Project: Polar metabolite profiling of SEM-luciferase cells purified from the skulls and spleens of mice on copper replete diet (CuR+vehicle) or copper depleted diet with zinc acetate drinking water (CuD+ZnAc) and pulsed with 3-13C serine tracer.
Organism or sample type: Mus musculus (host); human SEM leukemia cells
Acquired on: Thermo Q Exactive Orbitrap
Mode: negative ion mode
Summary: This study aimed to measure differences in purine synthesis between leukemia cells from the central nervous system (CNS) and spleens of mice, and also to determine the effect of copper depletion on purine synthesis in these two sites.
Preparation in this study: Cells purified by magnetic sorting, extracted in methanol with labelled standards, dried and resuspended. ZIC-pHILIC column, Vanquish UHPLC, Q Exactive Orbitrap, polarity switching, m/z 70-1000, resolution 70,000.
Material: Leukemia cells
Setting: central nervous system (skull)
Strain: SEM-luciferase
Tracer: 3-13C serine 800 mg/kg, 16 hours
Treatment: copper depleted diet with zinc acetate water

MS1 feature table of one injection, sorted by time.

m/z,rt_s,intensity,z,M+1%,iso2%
293.487,631,3.5e5,-,-,-
233.031,631,3.5e5,-,-,-
732.052,631,3.2e5,-,-,-
457.997,631,2.7e5,-,-,-
207.031,631,2.1e5,-,-,-
284.979,632,2.2e6,-,-,-
110.025,632,1.3e6,-,-,-
304.983,632,1.1e6,-,-,-
243.015,632,9.5e5,-,-,-
189.052,632,9.5e5,-,-,-
870.056,632,8.4e5,1,31,-
587.982,632,7.7e5,-,-,-
396.043,632,6.7e5,-,-,-
453.022,632,6.4e5,-,-,-
424.078,632,5.8e5,-,-,-
424.044,632,5.4e5,-,-,-
170.959,632,4.2e5,-,-,-
445.006,632,3.5e5,-,-,-
969.056,632,3.1e5,-,-,-
136.054,632,2.8e5,-,-,-
112.004,632,2.0e5,-,-,-
909.998,633,1.8e6,1,40,-
465.478,633,9.8e5,-,-,-
368.010,633,7.7e5,-,-,-
365.522,633,4.7e5,-,-,-
286.479,633,4.3e5,-,-,-
229.036,633,2.3e5,-,-,-
271.105,633,1.9e5,-,-,-
295.068,633,1.8e5,-,-,-
99.009,634,2.4e6,-,-,-
289.116,634,1.8e6,1,17,-
417.024,634,1.6e6,-,-,-
175.036,634,1.6e6,-,-,-
290.969,634,7.8e5,-,-,-
807.002,634,5.0e5,-,-,-
166.015,634,4.4e5,-,-,-
282.463,634,4.2e5,-,-,-
138.002,634,3.1e5,-,-,-
425.984,634,3.0e5,-,-,-
869.054,636,1.7e6,-,-,-
197.979,636,1.1e6,-,-,-
200.994,636,9.2e5,-,-,-
460.030,636,7.5e5,-,-,-
500.974,636,7.0e5,-,-,-
154.051,636,4.3e5,-,-,-
182.976,636,3.4e5,-,-,-
229.987,636,2.2e5,-,-,-
384.034,637,9.3e5,-,-,-
372.005,637,8.8e5,-,-,-
280.024,637,4.4e5,-,-,-
528.978,637,4.3e5,-,-,-
569.019,637,3.5e5,-,-,-
725.113,637,2.7e5,-,-,-
337.057,637,2.7e5,-,-,-
213.008,637,2.6e5,-,-,-
891.030,637,2.3e5,-,-,-
173.082,637,2.0e5,-,-,-
359.991,638,1.4e6,-,-,-
424.979,638,1.3e6,-,-,-
211.002,638,1.1e6,-,-,-
766.060,638,8.2e5,1,24,-
378.038,638,7.6e5,-,-,-
282.085,638,6.0e5,-,-,-
229.013,638,5.0e5,-,-,-
503.056,638,3.9e5,-,-,-
424.057,638,1.9e5,-,-,-
308.979,639,3.1e6,-,-,-
180.522,639,2.5e6,2,16,-
309.047,639,1.6e6,-,-,-
135.051,639,1.2e6,-,-,-
272.001,639,1.2e6,-,-,-
570.076,639,7.9e5,-,-,-
371.540,639,5.3e5,-,-,-
396.973,639,3.9e5,-,-,-
262.019,639,3.1e5,-,-,-
521.060,639,3.0e5,-,-,-
522.955,639,2.5e5,-,-,-
128.007,639,2.5e5,-,-,-
116.007,639,1.8e5,-,-,-
353.010,640,2.0e6,1,19,-
254.992,640,5.1e5,-,-,-
744.088,640,5.0e5,-,-,-
868.300,640,4.1e5,-,-,-
449.038,640,3.5e5,-,-,-
173.046,640,3.3e5,-,-,-
95.014,640,2.7e5,-,-,-
280.037,640,2.4e5,-,-,-
221.061,640,2.1e5,-,-,-
441.000,640,1.9e5,-,-,-
338.990,641,2.7e5,-,-,-
115.077,641,2.5e5,-,-,-
389.018,641,2.0e5,-,-,-
393.039,641,1.5e5,-,-,-
261.967,642,1.0e6,-,-,-
536.070,642,7.0e5,-,-,-
106.023,642,2.7e5,-,-,-
314.030,642,1.8e5,-,-,-
406.004,642,1.7e5,-,-,-
187.062,642,1.5e5,-,-,-
203.104,644,1.3e6,-,-,-
